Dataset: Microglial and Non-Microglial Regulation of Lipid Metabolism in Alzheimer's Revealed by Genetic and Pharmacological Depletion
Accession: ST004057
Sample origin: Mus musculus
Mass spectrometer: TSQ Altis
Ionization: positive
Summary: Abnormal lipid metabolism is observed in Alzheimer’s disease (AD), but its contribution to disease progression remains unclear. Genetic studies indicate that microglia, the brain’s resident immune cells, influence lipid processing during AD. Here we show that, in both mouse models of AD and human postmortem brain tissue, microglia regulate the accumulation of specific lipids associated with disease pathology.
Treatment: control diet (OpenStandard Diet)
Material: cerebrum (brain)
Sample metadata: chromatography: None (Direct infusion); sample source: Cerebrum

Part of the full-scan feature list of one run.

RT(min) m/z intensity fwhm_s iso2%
0.05 581.2 3.1e5 7 -
0.05 666.6 1.4e5 7 -
0.07 484.5 1.7e5 5 -
0.09 635.7 1.7e5 14 -
0.09 667.9 1.4e5 3 -
0.10 725.2 6.8e4 10 -
0.11 508.5 4.2e5 6 -
0.11 500.9 2.4e5 7 -
0.11 547.0 1.8e5 4 -
0.11 780.0 5.7e4 9 -
0.11 688.0 3.6e4 9 -
0.12 523.5 1.7e5 7 -
0.12 593.6 1.2e5 6 -
0.12 748.8 6.4e4 7 -
0.14 714.0 7.8e4 7 -
0.15 517.4 8.7e5 8 -
0.15 556.8 4.6e5 7 -
0.15 602.8 1.2e5 8 -
0.16 514.2 1.3e6 5 -
0.16 520.3 2.8e5 4 -
0.16 667.1 1.0e5 7 -
0.16 751.2 3.5e4 7 -
0.16 802.2 2.4e4 6 -
0.17 534.9 5.0e5 5 -
0.17 621.9 1.3e5 6 -
0.17 608.9 8.2e4 6 -
0.19 820.0 4.1e4 9 -
0.20 518.2 5.5e5 8 -
0.20 567.5 2.8e5 7 -
0.20 619.0 2.7e5 5 -
0.20 593.3 1.4e5 10 -
0.20 608.0 1.2e5 4 -
0.21 577.4 9.9e5 10 -
0.21 536.3 2.0e5 10 -
0.21 665.6 9.0e4 11 -
0.21 728.9 5.1e4 12 -
0.21 686.9 3.8e4 6 -
0.21 767.7 3.7e4 7 -
0.22 582.6 3.4e5 9 -
0.22 648.2 1.2e5 7 -
0.22 662.9 1.2e5 4 -
0.22 544.9 9.4e4 7 -
0.22 538.3 9.0e4 4 -
0.22 743.6 5.1e4 8 -
0.23 772.3 1.0e5 4 -
0.23 771.4 9.4e4 4 -
0.23 588.7 7.8e4 5 -
0.27 618.5 3.6e5 6 -
0.27 633.0 1.7e5 3 -
